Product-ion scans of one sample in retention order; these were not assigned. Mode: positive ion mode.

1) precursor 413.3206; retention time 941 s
m/z (Th)	height
413.3205	100
411.3424	15
243.9453	4
372.2657	4
383.3093	3
211.1902	3
354.2172	3
375.7495	3
285.1287	3
390.9506	3
385.2478	2
404.3014	2
247.0402	2
369.1257	2

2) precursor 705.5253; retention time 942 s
m/z (Th)	height
705.5228	100
563.5004	29
564.5034	9
703.5449	5
233.1733	4
175.1316	3
702.4926	3
703.4517	3
504.3242	2
702.6016	2
483.3468	2
292.2135	2
679.4780	2
117.0910	2

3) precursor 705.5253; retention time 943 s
m/z (Th)	height
95.0847	100
71.0845	72
81.0688	69
83.0845	65
109.1000	62
85.1004	59
69.0690	49
121.1006	45
73.0271	41
67.0532	41
89.0587	41
294.2773	40
114.0901	40
97.1002	39

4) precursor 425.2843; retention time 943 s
m/z (Th)	height
425.2841	100
382.2305	20
423.3502	18
239.1464	15
109.0981	12
423.1997	11
363.8227	11
412.3640	11
423.2671	11
139.9849	10
405.2373	10
408.7513	10
288.1477	10
401.2350	9

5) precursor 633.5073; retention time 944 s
m/z (Th)	height
633.5029	100
631.4851	12
314.1942	1
175.1313	1
630.4382	1
630.7657	1
221.1361	1
450.2737	1
117.0922	1
630.6763	1
599.4345	1
317.1864	1
349.2577	1
302.7013	1

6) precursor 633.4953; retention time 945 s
m/z (Th)	height
633.5037	100
631.4881	12
233.1734	3
630.4337	2
631.4339	2
291.2145	2
175.1295	1
190.1212	1
199.1275	1
265.1614	1
535.3398	1
631.9100	1
465.3450	1
407.2967	1

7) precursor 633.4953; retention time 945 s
m/z (Th)	height
95.0852	100
89.0593	77
71.0844	73
355.2836	72
73.0269	64
383.3123	63
81.0700	62
123.1160	60
337.0233	59
581.2401	54
71.0484	51
102.0656	51
393.0849	50
211.2036	46

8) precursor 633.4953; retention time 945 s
m/z (Th)	height
73.0273	100
337.0219	84
89.0589	84
95.0843	76
71.0845	69
71.0481	62
114.0896	48
81.0687	45
87.0430	43
102.0669	43
85.1003	41
124.0792	39
147.1155	37
85.0635	36

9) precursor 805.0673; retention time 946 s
m/z (Th)	height
805.0687	100
802.0848	23
802.5295	19
803.0953	18
802.3198	14
802.0514	14
802.5862	13
801.5328	12
483.6589	12
563.3890	11
802.3585	11
443.0201	11
175.1333	11
608.4177	11

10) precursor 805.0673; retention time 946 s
m/z (Th)	height
117.0898	100
89.0586	80
102.0665	75
80.0530	56
177.1101	50
124.0806	47
156.1027	46
81.0310	39
87.0423	38
146.0927	38
73.0277	38
133.0837	37
59.0482	35
484.3064	35

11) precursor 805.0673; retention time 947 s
m/z (Th)	height
89.0589	100
114.0904	89
117.0903	84
70.0644	67
73.0275	64
87.0426	58
99.0797	55
124.0792	48
133.0854	38
80.0530	36
389.2465	33
396.2559	32
59.0486	32
447.2916	30

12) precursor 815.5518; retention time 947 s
m/z (Th)	height
815.5550	100
813.0754	42
813.5795	41
812.5471	4
608.4171	4
452.0152	3
677.5969	3
458.2897	3
634.8842	3
559.8446	3
743.6553	3
811.7126	3
650.4265	3
373.8894	3

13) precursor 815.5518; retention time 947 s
m/z (Th)	height
815.5530	100
117.0898	44
133.0850	26
102.0661	21
144.0760	20
176.1257	19
73.0275	19
89.0591	17
87.0420	15
188.8649	15
115.0746	12
81.0308	12
186.1216	11
352.2305	10

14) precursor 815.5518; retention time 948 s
m/z (Th)	height
815.5549	100
89.0584	39
80.0527	34
114.0912	27
117.0897	25
133.0847	22
87.0431	20
73.0275	17
112.0771	15
124.0776	15
308.2062	14
177.1103	14
447.2857	13
59.0480	12

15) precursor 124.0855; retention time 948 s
m/z (Th)	height
124.0854	100
115.9626	5
116.9702	4
83.0592	3
74.9365	3
111.9424	2
98.9603	2
57.9325	2
84.9449	1
105.9506	1
79.0532	1
80.0475	1
81.0666	1
84.0837	1

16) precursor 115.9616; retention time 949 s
m/z (Th)	height
74.9364	100
115.9625	65
76.9334	20
57.9334	13
74.0575	10
70.0682	9
102.9432	8
92.9469	8
75.0560	6
72.0785	5
99.9660	5
93.9458	4
96.9248	3
75.0272	3

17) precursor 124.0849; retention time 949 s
m/z (Th)	height
124.0861	100
116.9706	14
83.0582	5
115.9635	5
98.9603	2
84.9448	2
68.0471	1
82.0638	1
84.0558	1
107.0609	1
84.0433	1
109.0520	1
74.9360	1
118.9848	1

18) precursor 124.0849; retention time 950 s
m/z (Th)	height
57.9339	100
107.0580	21
80.0491	19
66.0316	19
78.0326	18
67.0272	17
64.9259	16
118.9708	14
83.0592	14
68.0115	8
62.9257	7
45.9285	4

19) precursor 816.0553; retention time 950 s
m/z (Th)	height
816.0562	100
813.0741	31
813.5788	30
814.0793	21
813.0227	7
499.4474	5
175.1302	5
813.3406	5
813.5281	4
812.5676	4
420.7799	4
725.4615	4
686.6527	3
750.6486	3

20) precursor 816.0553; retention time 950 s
m/z (Th)	height
816.0557	100
117.0900	47
89.0587	33
102.0663	22
133.0843	21
175.1315	18
99.0804	17
112.0771	17
114.0900	16
87.0422	16
146.0925	16
124.0809	14
438.2825	14
166.0872	13

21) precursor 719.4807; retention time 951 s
m/z (Th)	height
719.4852	100
717.5149	98
716.5183	98
717.0065	28
175.1307	18
201.1439	17
143.1052	14
233.1709	14
716.6032	13
117.0891	12
575.5005	11
291.2124	11
576.5016	11
717.6122	11

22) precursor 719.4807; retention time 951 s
m/z (Th)	height
89.0588	100
102.0667	93
719.4854	73
124.0793	71
117.0902	55
133.0854	50
146.0927	49
73.0268	45
177.1113	45
114.0901	44
87.0436	44
575.5009	37
80.0531	33
81.0310	32

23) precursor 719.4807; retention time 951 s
m/z (Th)	height
73.0274	100
89.0587	85
114.0902	70
102.0661	63
124.0790	50
719.4911	47
133.0848	37
87.0432	31
80.0536	30
95.0848	29
146.0921	28
58.0409	27
67.0535	26
81.0678	25

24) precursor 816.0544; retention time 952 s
m/z (Th)	height
816.0570	100
813.5811	40
813.0782	33
814.0782	25
813.3595	6
814.0303	5
509.8587	5
812.7347	4
814.2072	4
478.2958	4
452.7512	3
813.8180	3
812.3874	3
625.5869	3

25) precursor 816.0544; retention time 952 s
m/z (Th)	height
816.0568	100
117.0912	31
124.0793	25
87.0429	22
89.0592	20
156.1030	19
133.0850	17
438.2834	13
166.0876	13
199.8697	13
146.0927	11
177.1109	11
102.0657	11
190.1175	11

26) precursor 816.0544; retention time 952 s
m/z (Th)	height
816.0561	100
89.0585	45
73.0278	32
99.0793	26
70.0636	20
81.0301	19
117.0893	18
80.0541	18
102.0665	18
114.0906	18
112.0770	17
87.0430	17
73.0636	15
447.2924	15

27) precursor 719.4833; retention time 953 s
m/z (Th)	height
719.4863	100
102.0660	98
89.0588	91
124.0793	79
73.0271	77
117.0904	70
133.0853	52
80.0533	52
87.0432	50
177.1114	38
146.0923	38
575.4993	35
308.2036	31
114.0911	29

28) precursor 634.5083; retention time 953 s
m/z (Th)	height
634.5059	100
631.4872	22
632.4915	14
291.2158	5
495.4380	4
175.1300	3
632.9294	2
168.1030	2
355.2805	2
632.4175	2
630.0967	2
332.7358	2
435.2595	2
438.1154	2

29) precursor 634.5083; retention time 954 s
m/z (Th)	height
393.0844	100
355.2826	98
95.0840	76
71.0845	75
73.0282	75
89.0586	75
85.0998	73
211.2031	71
124.0786	68
81.0698	59
71.0481	54
80.0535	54
383.3162	53
337.0234	52

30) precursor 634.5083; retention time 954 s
m/z (Th)	height
73.0274	100
71.0846	71
95.0852	68
89.0588	63
337.0204	63
133.0851	45
102.0661	43
71.0483	43
124.0784	41
114.0908	41
85.1002	40
81.0685	40
117.0907	36
109.0996	34

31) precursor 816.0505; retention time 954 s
m/z (Th)	height
816.0579	100
117.0900	35
89.0592	28
102.0666	23
87.0427	20
146.0914	17
124.0796	15
133.0850	15
177.1100	13
99.0785	13
188.8628	12
563.3757	12
352.2330	11
81.0303	10

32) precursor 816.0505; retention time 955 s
m/z (Th)	height
816.0576	100
102.0662	35
89.0584	34
87.0421	31
114.0911	26
117.0905	23
124.0797	23
73.0273	22
80.0539	16
146.0920	15
81.0299	14
70.0640	12
352.2297	12
133.0848	12

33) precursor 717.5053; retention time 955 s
m/z (Th)	height
233.1744	100
575.4941	85
714.5287	51
175.1324	47
715.4581	47
291.2131	46
715.5062	44
714.4731	37
714.7501	33
714.6110	32
429.2493	32
715.0300	32
641.5916	30
479.4898	29

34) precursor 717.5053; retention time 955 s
m/z (Th)	height
89.0585	100
102.0659	69
117.0901	59
124.0789	58
575.4975	47
73.0275	45
133.0844	37
87.0429	37
80.0533	37
177.1101	33
81.0299	30
112.0772	29
114.0902	27
146.0937	25

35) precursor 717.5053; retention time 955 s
m/z (Th)	height
114.0901	100
89.0589	87
73.0275	83
102.0662	83
124.0801	78
80.0531	62
117.0907	50
87.0434	48
133.0865	42
81.0689	38
70.0639	34
97.0998	32
95.0850	31
177.1114	30

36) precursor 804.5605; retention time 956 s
m/z (Th)	height
804.5630	100
802.5820	18
633.5000	9
802.0848	7
801.7104	6
801.5397	6
389.7735	6
773.5586	6
802.4479	5
802.8130	5
291.2142	5
117.0906	5
744.1125	5
597.7552	5

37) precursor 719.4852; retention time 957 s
m/z (Th)	height
719.4862	100
716.5192	60
717.5148	52
717.0089	51
233.1710	13
716.4637	12
291.2141	11
717.4677	10
175.1317	10
117.0891	9
715.5162	8
576.5028	7
338.2146	6
606.3913	6

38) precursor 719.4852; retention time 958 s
m/z (Th)	height
719.4865	100
89.0585	61
102.0662	37
117.0898	37
87.0426	35
133.0842	33
124.0799	29
80.0534	26
73.0271	25
177.1107	22
166.0876	21
81.0302	20
575.5022	19
99.0796	18

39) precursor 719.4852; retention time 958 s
m/z (Th)	height
89.0589	100
719.4861	62
73.0271	61
102.0659	51
114.0902	49
80.0530	45
124.0796	42
133.0841	42
70.0642	39
117.0897	34
87.0432	27
177.1096	24
85.0633	23
81.0685	22

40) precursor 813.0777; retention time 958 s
m/z (Th)	height
813.0776	100
811.1011	15
810.5872	10
291.2186	8
748.4750	6
506.0591	5
810.6731	5
811.5125	5
407.2762	5
810.6191	5
295.8336	5
683.7964	5
811.0364	5
560.0612	5

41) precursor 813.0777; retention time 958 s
m/z (Th)	height
117.0898	100
124.0793	63
146.0923	59
89.0597	58
102.0655	58
81.0302	52
175.1334	45
188.8632	37
114.0894	35
87.0425	34
73.0275	33
166.8517	32
168.1047	32
505.3320	29

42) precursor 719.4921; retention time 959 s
m/z (Th)	height
719.4846	100
717.5126	65
717.0086	48
716.5181	43
575.5024	11
175.1306	10
715.5114	10
117.0900	10
233.1725	9
716.4570	8
291.2139	8
349.2552	8
143.1058	8
712.7158	8

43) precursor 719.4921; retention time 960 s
m/z (Th)	height
719.4895	100
102.0658	60
73.0270	59
114.0904	53
89.0594	51
124.0785	51
70.0632	41
80.0528	41
87.0436	40
133.0846	40
69.0693	34
81.0680	25
156.1021	25
81.0294	25

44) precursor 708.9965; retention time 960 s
m/z (Th)	height
89.0586	100
124.0792	79
117.0895	71
133.0844	67
564.5023	66
87.0428	51
114.0905	45
168.1045	39
99.0798	37
80.0533	35
144.0754	35
308.2021	33
190.1176	31
166.8502	31

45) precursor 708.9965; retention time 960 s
m/z (Th)	height
89.0589	100
80.0531	94
102.0658	89
73.0272	88
114.0903	82
124.0793	63
70.0642	59
87.0428	55
81.0683	45
133.0853	38
146.0925	38
85.0999	37
99.0792	37
83.0842	36

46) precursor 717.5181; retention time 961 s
m/z (Th)	height
717.5164	100
715.5075	16
291.2130	15
233.1732	15
714.4479	13
575.4980	11
715.0212	10
407.2948	9
715.4611	9
576.5054	9
117.0900	8
465.3379	8
714.5316	8
715.9973	8

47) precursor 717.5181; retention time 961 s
m/z (Th)	height
89.0588	100
73.0268	90
102.0661	74
575.4985	52
124.0793	50
117.0899	49
80.0538	43
146.0923	38
87.0431	38
114.0910	37
133.0847	36
112.0776	36
99.0802	33
168.1036	32

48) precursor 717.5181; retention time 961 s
m/z (Th)	height
89.0586	100
73.0273	85
124.0795	64
114.0907	60
87.0425	44
80.0535	43
102.0663	41
117.0894	33
69.0692	33
133.0844	32
308.2039	32
70.0639	29
99.0786	27
177.1092	26

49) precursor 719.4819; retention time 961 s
m/z (Th)	height
719.4863	100
717.0076	66
717.5174	64
716.5158	48
233.1706	11
291.2126	9
175.1310	9
575.5021	7
716.4413	6
117.0905	5
604.7280	5
717.1443	5
465.3380	5
613.4035	5

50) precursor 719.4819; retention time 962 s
m/z (Th)	height
719.4868	100
89.0588	58
124.0788	46
133.0842	45
73.0272	39
80.0529	37
102.0656	34
575.4996	25
146.0917	25
117.0900	24
114.0902	21
87.0430	18
81.0297	18
168.1042	17

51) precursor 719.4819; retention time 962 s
m/z (Th)	height
719.4863	100
89.0588	92
114.0905	75
102.0661	64
73.0279	56
124.0791	51
87.0435	50
80.0539	39
70.0645	39
81.0305	30
117.0903	28
133.0838	26
99.0791	25
146.0933	25

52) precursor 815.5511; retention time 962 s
m/z (Th)	height
815.5562	100
813.5784	39
813.0767	36
813.8900	5
812.5540	4
233.1708	4
813.1362	4
813.3772	3
814.0284	3
811.8727	3
506.7415	3
812.1482	3
813.4641	3
243.8945	3

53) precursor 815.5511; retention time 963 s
m/z (Th)	height
815.5555	100
124.0791	17
102.0661	15
114.0907	14
117.0893	13
89.0588	12
99.0791	12
87.0433	11
73.0281	11
146.0920	10
389.2491	9
505.3291	9
81.0302	9
737.5023	9

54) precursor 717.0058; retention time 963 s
m/z (Th)	height
717.0084	100
714.5329	29
291.2125	20
713.4462	20
715.0351	17
175.1321	16
233.1729	14
407.2952	12
714.4421	11
117.0899	9
599.4333	9
713.8836	8
621.3856	8
642.6044	8

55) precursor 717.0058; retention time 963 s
m/z (Th)	height
89.0584	100
114.0902	93
102.0672	57
73.0277	52
133.0845	51
124.0803	50
70.0640	50
80.0532	46
87.0429	42
117.0901	38
352.2307	32
95.0845	32
71.0480	28
308.2051	28

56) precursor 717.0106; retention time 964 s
m/z (Th)	height
717.0091	100
715.4611	19
117.0894	16
714.5316	15
715.0268	12
713.4427	12
714.4510	11
714.0302	11
233.1728	11
175.1325	10
575.4986	9
714.4955	9
713.5819	8
291.2138	8

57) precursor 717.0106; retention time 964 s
m/z (Th)	height
89.0589	100
133.0844	91
102.0659	84
73.0270	82
117.0896	77
124.0800	71
575.5002	50
59.0478	49
146.0925	47
87.0427	46
144.0753	44
114.0902	44
115.0745	40
177.1108	36

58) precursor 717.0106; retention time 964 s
m/z (Th)	height
89.0586	100
73.0271	78
114.0907	68
102.0663	56
80.0527	37
124.0789	37
70.0642	35
176.1266	27
146.0921	26
69.0692	24
133.0842	23
85.0639	22
95.0840	22
177.1113	22

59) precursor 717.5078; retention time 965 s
m/z (Th)	height
717.5145	100
715.5222	21
291.2137	16
715.4534	15
575.5014	15
714.5284	11
407.2982	11
715.0352	10
117.0886	10
175.1350	10
576.4967	8
349.2570	8
715.5795	8
233.1731	7

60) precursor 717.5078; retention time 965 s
m/z (Th)	height
102.0667	100
89.0587	99
124.0796	82
73.0274	82
133.0850	74
87.0431	64
114.0899	62
117.0907	62
99.0794	61
575.5002	50
177.1104	46
146.0928	40
115.0740	37
59.0481	34

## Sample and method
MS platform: impact
Run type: blank
Method: RP UPLC C18, Bruker impact II qTOF
Project: qTOF data for P. camemberti grown with E. coli or P. psychrophila
